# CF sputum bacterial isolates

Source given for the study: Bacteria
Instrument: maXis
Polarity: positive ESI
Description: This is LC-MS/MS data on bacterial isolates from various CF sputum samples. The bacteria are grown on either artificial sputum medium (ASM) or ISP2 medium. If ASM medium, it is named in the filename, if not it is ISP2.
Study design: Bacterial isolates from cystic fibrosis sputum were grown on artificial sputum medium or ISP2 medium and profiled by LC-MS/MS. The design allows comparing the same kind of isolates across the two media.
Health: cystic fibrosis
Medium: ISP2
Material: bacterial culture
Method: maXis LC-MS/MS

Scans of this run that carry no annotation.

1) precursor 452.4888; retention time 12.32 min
130.0087|74;145.9907|67;151.1346|62;155.9747|69;159.0363|64;187.0644|58;225.8491|69;237.1530|60;248.9965|63;253.8299|77;261.2122|84;422.9040|59;450.3499|67;450.4175|100

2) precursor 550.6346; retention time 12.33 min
124.1012|24;133.1052|20;156.1015|24;207.0678|23;223.1153|20;225.1858|21;262.1811|21;270.2321|20;286.2314|28;313.2398|100;365.9915|24;399.9616|21;408.1769|21;434.1818|22

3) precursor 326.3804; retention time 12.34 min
111.1278|82;172.1541|84;174.0416|84;176.1031|85;200.1037|71;217.2253|68;219.0768|89;244.0603|100;261.1800|87;276.7838|77;291.6974|97;296.3443|74;324.2765|85;324.3016|84

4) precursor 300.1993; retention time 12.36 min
76.0375|34;146.0866|33;149.8404|40;159.0895|57;176.0959|100;186.9836|38;188.1046|39;198.1180|34;280.2464|35;285.1864|42;286.1935|34;286.3517|35;298.2703|50;298.3093|31

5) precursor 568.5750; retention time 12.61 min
122.1362|95;157.0358|93;159.0177|98;221.2029|100;231.1380|90;240.9391|90;286.0626|80;287.2856|83;310.2896|80;401.3093|83;456.8144|85;488.4995|80;536.9510|80;566.8248|80

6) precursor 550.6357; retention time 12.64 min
147.0988|20;149.0746|32;169.0947|20;202.9586|20;245.9398|24;263.2336|19;283.2173|22;288.2364|44;289.2531|20;311.3410|19;313.2307|100;314.2288|31;351.2290|20;470.5030|20

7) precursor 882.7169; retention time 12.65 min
106.1241|19;175.1466|21;184.0973|44;307.1248|57;308.1315|22;320.2536|19;325.1396|100;326.1399|24;337.2261|18;381.2139|76;382.2175|44;453.3536|19;811.7413|22;812.7342|19

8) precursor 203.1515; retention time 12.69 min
106.0798|37;118.0809|37;153.1148|44;160.1492|41;171.1487|36;172.1394|38;173.1566|63;174.1674|69;175.1600|37;185.1643|71;186.1778|32;188.1888|100;188.2099|35;201.1990|77

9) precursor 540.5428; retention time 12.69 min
133.1226|76;177.1622|72;236.2003|67;282.1448|76;286.2812|77;299.0771|64;329.4045|82;439.3604|63;451.4930|71;505.4623|68;524.6318|74;538.4866|59;538.5836|100;538.7683|65

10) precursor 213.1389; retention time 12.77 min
115.0748|39;168.0971|37;170.1206|100;183.1182|100;184.1244|68;186.1123|96;195.1198|46;195.2267|43;196.1253|54;197.1345|55;198.1371|56;198.1552|42;200.1572|48;211.1534|65

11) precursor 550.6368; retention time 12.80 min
51.9818|22;107.0603|20;133.1015|19;149.0757|35;226.9828|19;262.2189|22;280.2485|20;288.2335|38;289.2455|34;313.2279|100;325.2632|20;328.2845|19;373.2250|19;547.4624|30

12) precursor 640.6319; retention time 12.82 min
153.1544|92;177.1392|76;189.1556|85;213.1028|80;237.0348|77;283.0932|77;310.3313|76;312.3703|85;313.2433|79;349.0581|85;354.3905|79;402.2357|77;421.2998|80;636.9693|100

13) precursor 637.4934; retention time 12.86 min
157.0322|15;194.1801|15;224.1340|16;282.0673|14;313.2792|94;314.2821|21;315.2714|18;347.3997|20;384.1685|16;397.3986|100;398.3983|31;399.3898|22;470.4386|16;578.7707|16

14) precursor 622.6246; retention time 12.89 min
137.1483|36;143.1239|41;200.9753|36;275.1934|46;311.3398|82;313.2275|35;338.3895|52;340.4009|54;356.4333|43;373.2650|38;521.4969|42;601.6942|38;619.6257|100;620.6287|46

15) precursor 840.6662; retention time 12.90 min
186.1483|14;193.1159|14;243.9748|18;279.1258|100;280.1339|16;297.1412|95;298.1376|26;337.2584|14;391.2742|17;409.2805|28;410.2862|24;777.6403|15;837.7486|30;838.7773|17

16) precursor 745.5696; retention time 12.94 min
130.1557|59;184.0657|100;200.1321|62;239.0547|95;240.0582|71;259.0773|60;309.1945|96;363.2493|67;397.2697|65;504.3205|74;564.3554|61;620.5420|62;637.4820|91;730.5662|60

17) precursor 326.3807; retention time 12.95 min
103.9133|70;116.0871|55;117.9964|64;134.9962|70;172.0421|55;174.0443|78;174.9774|63;186.2220|80;187.1463|62;189.0427|58;189.8067|45;259.0177|72;324.1652|100;324.2240|62

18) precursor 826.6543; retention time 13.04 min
184.0680|100;185.0723|20;226.9508|17;267.0797|26;279.0785|17;283.0741|32;285.0939|26;307.0771|36;325.0864|63;381.1524|75;382.1560|22;397.2155|31;437.2131|18;480.3354|24

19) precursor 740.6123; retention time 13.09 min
122.0910|83;122.1077|51;130.0852|48;155.1698|48;231.0943|49;239.0496|87;240.0504|60;253.1560|46;257.0608|100;259.0712|62;259.1487|55;313.1777|44;332.2761|43;369.1917|43

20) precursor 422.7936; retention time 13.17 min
179.9789|29;246.0711|34;321.2043|41;331.2197|31;339.2112|86;340.2163|86;341.2478|37;351.2087|31;355.1886|34;357.2281|100;358.2237|40;359.2407|36;359.2450|40;417.3124|50

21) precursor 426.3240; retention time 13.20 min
123.1082|39;264.2637|35;307.1935|28;339.2167|87;340.2181|33;342.2404|31;357.2326|36;367.2433|100;385.2556|47;397.2842|52;406.2970|30;417.3095|59;417.8028|28;421.3870|28

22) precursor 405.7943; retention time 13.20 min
184.0666|86;198.9351|23;259.9827|26;279.1514|27;284.1197|25;292.6776|24;312.2952|23;313.1977|30;321.2036|74;337.2010|100;339.2203|74;341.3539|24;357.2252|52;369.1371|30

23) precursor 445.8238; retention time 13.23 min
104.1008|25;232.9158|24;319.1968|47;321.2062|33;337.2031|100;339.2141|81;355.2075|24;357.2257|50;358.1858|33;426.3216|47;426.8167|54;427.3243|67;427.8296|30;436.3383|36

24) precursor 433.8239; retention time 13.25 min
184.0713|28;241.9657|25;266.0126|23;273.1568|21;301.6951|21;319.1992|25;321.2041|34;323.2178|20;337.2031|50;339.2171|100;340.2176|23;341.2269|28;356.2228|29;357.2276|92

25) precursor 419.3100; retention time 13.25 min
209.7817|47;295.1909|78;319.1842|52;331.2101|100;337.2025|76;339.2206|63;341.3093|47;354.4040|63;355.1822|70;355.2063|53;360.8906|52;368.3787|47;371.8388|48;419.3072|57

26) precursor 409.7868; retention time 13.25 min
185.0103|55;185.0725|72;218.0632|58;232.9249|63;247.9786|65;253.1023|59;253.9482|59;259.1393|54;295.1889|90;303.1924|61;321.2035|64;331.2133|100;334.1574|56;359.2596|58

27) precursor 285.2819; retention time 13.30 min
113.0524|29;146.0558|28;156.0734|27;175.0570|59;176.0617|76;186.0476|100;188.0687|28;189.0697|35;208.8841|27;214.7617|29;227.8786|29;233.8642|28;245.8528|34;259.0529|32

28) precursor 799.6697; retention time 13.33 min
163.1868|9;184.0654|100;185.0695|11;194.9947|9;337.2631|9;339.2851|8;353.2883|9;517.8399|11;522.3136|9;545.2634|8;596.8692|9;604.9358|11;609.8489|8;627.0320|15

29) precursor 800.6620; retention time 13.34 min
107.9576|10;184.0667|100;185.0698|14;198.0546|15;382.9934|16;557.7153|10;572.8472|12;617.7361|10;619.7314|11;630.6098|10;654.8703|10;662.4169|13;677.7643|12;798.6301|14

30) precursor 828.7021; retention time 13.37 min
101.8608|16;126.9927|20;184.0679|100;242.1420|17;260.9553|23;264.2646|23;437.1946|18;551.4932|17;552.5123|21;564.4451|18;639.6452|17;722.5006|32;741.4830|20;826.6588|19

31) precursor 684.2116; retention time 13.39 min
139.0719|55;239.0804|39;263.2517|38;342.0189|46;346.0228|51;359.0235|100;359.0521|54;366.1480|42;429.0890|95;452.7684|37;564.0856|39;579.7293|48;589.5526|46;598.9858|41

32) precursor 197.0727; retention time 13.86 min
78.0661|56;110.9655|57;113.0649|57;119.9538|58;124.1233|71;136.9262|77;140.9056|54;140.9505|100;155.0334|55;169.0709|58;176.9222|67;176.9745|63;178.9711|70;179.0510|67
